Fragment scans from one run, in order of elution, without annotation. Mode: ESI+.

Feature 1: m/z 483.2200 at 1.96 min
peak_list = [(126.0663, 100), (335.3503, 20), (242.1144, 13), (335.3888, 11), (424.2542, 7), (126.9072, 6), (156.9138, 5), (101.1362, 5)]

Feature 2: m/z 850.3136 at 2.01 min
peak_list = [(182.0811, 100), (165.0549, 42), (136.0755, 19), (137.0601, 14), (675.0904, 7), (626.0695, 6), (481.1492, 6), (395.9566, 6), (410.6590, 6), (82.9661, 6), (75.9246, 6)]

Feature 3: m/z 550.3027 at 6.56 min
peak_list = [(550.3026, 100), (335.3977, 10), (82.9291, 8), (69.0707, 8), (57.0707, 7), (301.0166, 7), (97.1014, 6), (175.1594, 6)]

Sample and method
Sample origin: Platycodon grandiflorus
Acquired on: Orbitrap Fusion
Setting: botanical garden, adult live plants
Material: stem
Dataset: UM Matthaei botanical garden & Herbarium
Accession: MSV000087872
